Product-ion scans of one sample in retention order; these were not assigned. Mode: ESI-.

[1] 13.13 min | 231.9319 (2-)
60.939/5.2
60.942/6.8
84.938/24.3
85.946/9.2
99.925/83.3
100.933/29.9
113.941/9.5
115.920/56.5
116.928/54.2
127.869/29.2
129.936/30.6
142.943/33.7
143.952/43.7
144.923/24.3
147.946/15.5
157.931/14.8
159.860/8.4
160.046/7.3
175.941/100.0
186.934/46.9
187.942/59.4
218.925/11.3

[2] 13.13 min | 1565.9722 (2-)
116.635/44.6
152.033/45.2
192.979/49.4
212.927/41.4
287.691/59.9
301.710/100.0
336.126/43.4
420.839/45.3
489.612/45.2
702.620/78.5
1405.966/68.8

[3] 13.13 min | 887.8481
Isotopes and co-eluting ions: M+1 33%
78.958/64.0
128.854/67.3
161.826/54.8
382.705/56.0
406.748/56.1
578.890/81.4
657.040/62.5
702.583/93.4
887.848/100.0

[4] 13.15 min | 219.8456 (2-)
60.940/0.8
125.873/0.6
129.867/1.9
143.898/0.9
158.886/0.7
159.894/1.8
160.842/12.5
161.856/0.5
184.876/1.2
201.835/1.8
201.880/0.6
202.887/1.5
219.846/100.0

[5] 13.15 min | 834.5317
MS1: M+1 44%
60.939/15.7
78.958/34.8
152.995/40.8
272.331/6.7
283.266/100.0
327.234/9.8
419.258/16.3
422.304/7.7
702.344/12.2

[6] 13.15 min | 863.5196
60.935/36.7
60.939/71.9
75.982/36.5
213.016/100.0
386.005/40.9
702.435/91.5
804.173/41.6

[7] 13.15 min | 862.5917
60.936/67.0
213.015/100.0
219.176/34.1
234.096/35.2
240.124/44.6
367.017/49.3
504.789/32.9
702.446/73.9
820.636/44.5

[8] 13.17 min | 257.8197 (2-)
219.846/46.0
221.843/100.0

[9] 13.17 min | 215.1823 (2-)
60.942/3.6
116.995/5.6
125.873/100.0
126.881/6.3
128.995/11.0
153.128/5.9
157.863/30.9
159.043/6.4
164.997/3.2
166.992/18.8
170.871/5.3
171.102/3.1
182.859/25.7
194.988/32.4
195.007/7.8
197.118/5.1
219.091/3.8
219.120/3.2

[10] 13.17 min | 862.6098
64.062/35.8
213.014/94.9
219.097/100.0
239.873/30.6
241.117/34.5
596.452/34.3
680.081/35.3

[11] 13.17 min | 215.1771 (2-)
60.584/3.6
99.925/3.3
116.995/5.0
122.893/4.7
125.872/100.0
126.881/5.6
128.995/7.0
153.128/4.8
157.863/26.2
159.043/4.7
166.992/17.1
167.008/3.2
182.859/29.5
194.987/34.2
195.007/8.2
197.118/5.3
219.106/8.1

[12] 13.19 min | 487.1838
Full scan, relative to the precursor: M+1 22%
60.941/7.0
73.040/79.0
85.040/8.9
173.058/8.9
259.107/100.0
322.993/3.1
487.183/69.0

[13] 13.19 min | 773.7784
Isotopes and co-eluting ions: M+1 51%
60.941/14.7
89.906/6.3
169.988/6.1
251.724/5.6
253.898/6.3
361.004/5.4
464.968/5.6
702.326/7.4
702.443/10.1
773.777/100.0

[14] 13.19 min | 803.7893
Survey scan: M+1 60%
60.891/13.8
60.894/7.6
215.188/100.0
273.304/7.2
433.440/7.3
461.672/7.2
645.115/7.0
785.777/18.6
803.789/61.6

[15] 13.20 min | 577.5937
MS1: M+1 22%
52.996/3.6
218.164/17.1
577.595/100.0

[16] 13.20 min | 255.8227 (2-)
219.846/100.0

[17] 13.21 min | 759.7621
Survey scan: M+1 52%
60.940/9.1
331.860/5.2
642.175/4.3
702.988/7.5
759.761/100.0

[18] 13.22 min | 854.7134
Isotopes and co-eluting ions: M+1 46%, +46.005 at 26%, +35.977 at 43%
60.940/38.5
71.013/41.0
78.958/28.8
89.023/100.0
101.024/50.1
113.024/17.7
119.034/20.1
155.135/16.8
211.202/17.1
281.249/33.9
415.987/15.2
702.725/35.9
801.575/17.5

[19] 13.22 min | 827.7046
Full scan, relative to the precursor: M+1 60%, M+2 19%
60.938/9.2
78.958/100.0
154.085/3.6
168.043/74.0
173.012/4.2
243.162/4.8
357.326/4.3
449.416/4.2
702.349/5.8
702.472/5.6
827.701/30.9

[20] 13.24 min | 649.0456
60.941/2.9
69.042/1.1
138.835/1.1
160.822/1.2
213.015/3.1
237.222/2.5
253.816/1.2
347.012/2.0
367.020/2.0
387.023/2.2
392.391/7.0
393.397/1.8
435.024/19.1
481.003/1.3
504.438/1.3
521.033/1.5
580.047/2.0
629.037/3.2
649.046/100.0

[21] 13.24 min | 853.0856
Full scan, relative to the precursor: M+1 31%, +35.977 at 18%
60.939/30.9
60.942/35.2
82.975/16.0
97.962/17.0
204.009/18.2
391.355/16.3
461.234/22.0
701.184/20.6
833.968/18.0
853.086/100.0

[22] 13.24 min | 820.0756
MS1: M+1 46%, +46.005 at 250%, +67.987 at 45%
60.940/36.9
79.943/18.9
531.763/22.2
701.749/23.9
765.999/20.3
820.070/100.0

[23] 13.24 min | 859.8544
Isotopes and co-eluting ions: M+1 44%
60.936/61.8
60.939/25.7
61.988/22.3
78.958/35.3
100.932/26.2
115.920/31.4
268.195/23.6
290.912/24.6
415.720/28.4
471.000/25.3
564.449/42.2
701.699/46.4
801.803/100.0
841.833/33.9
859.853/46.8

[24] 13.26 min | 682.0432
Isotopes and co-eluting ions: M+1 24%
92.995/4.2
143.011/16.9
213.014/33.7
215.964/14.4
215.990/14.0
229.012/5.1
239.012/4.5
453.033/100.0
650.053/8.2
682.044/42.1

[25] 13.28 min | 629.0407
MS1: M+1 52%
55.023/0.8
60.943/1.5
134.840/0.8
244.012/0.9
305.827/0.8
347.012/1.0
416.031/1.1
521.027/1.4
609.034/2.1
629.040/100.0

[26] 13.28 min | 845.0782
66.986/22.1
106.855/21.5
200.011/25.2
206.255/26.3
219.106/93.8
461.344/30.2
845.071/100.0

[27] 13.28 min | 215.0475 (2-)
60.585/4.1
69.339/3.2
116.995/9.1
122.893/5.0
125.873/100.0
126.880/5.8
128.995/9.1
153.127/5.2
157.862/25.9
159.042/7.6
164.995/4.2
166.993/22.1
170.870/3.3
170.947/3.7
180.391/3.1
182.860/44.9
186.999/3.1
188.339/3.2
194.988/41.5
195.007/8.4
197.118/8.1
219.116/12.9

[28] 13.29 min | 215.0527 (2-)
56.195/3.5
60.940/10.2
69.925/3.9
116.995/8.0
125.872/100.0
128.995/10.5
153.128/8.7
155.050/3.7
157.863/30.8
159.042/10.9
166.993/26.4
171.103/4.5
182.859/38.0
186.412/3.8
194.987/48.0
195.007/14.7
197.119/6.7

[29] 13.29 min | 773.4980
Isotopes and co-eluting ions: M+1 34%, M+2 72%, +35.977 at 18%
60.938/16.8
78.958/7.4
103.919/20.3
125.872/59.7
141.867/34.7
142.875/100.0
157.863/17.7
159.878/9.7
175.920/10.3
232.269/7.9
246.985/6.6
269.306/7.1
276.052/8.9
472.762/7.5
508.769/8.0
515.668/7.9
584.026/8.6
606.817/7.3
701.232/12.0
773.503/22.0

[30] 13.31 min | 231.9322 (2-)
84.938/23.4
85.946/9.1
99.925/80.5
100.926/6.1
100.933/39.6
113.941/11.3
115.920/61.9
116.928/46.6
127.870/40.5
129.936/38.0
141.936/7.7
142.944/32.9
143.952/44.8
144.923/26.8
147.946/16.3
157.931/15.9
159.860/11.2
168.071/7.9
175.942/100.0
186.934/50.4
187.942/64.5
218.938/6.1

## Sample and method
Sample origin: Danio rerio
MS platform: Thermo Q Exactive HF-X Orbitrap
Study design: Lipidomics of skeletal muscle from zebrafish lacking Tango2, a gene mutated in human episodic rhabdomyolysis, compared with wild-type siblings. The study asks how Tango2 deficiency alters glycerolipid composition at the basal state.
This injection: material: muscle; time: 4 weeks; method: reversed phase C18, positive/negative switching, lipidomics; genotype: tango2 mutant; chromatography: Reversed phase; ACQUITY UPLC BEH C18 (100 x 2.1mm,1.7um)
Title: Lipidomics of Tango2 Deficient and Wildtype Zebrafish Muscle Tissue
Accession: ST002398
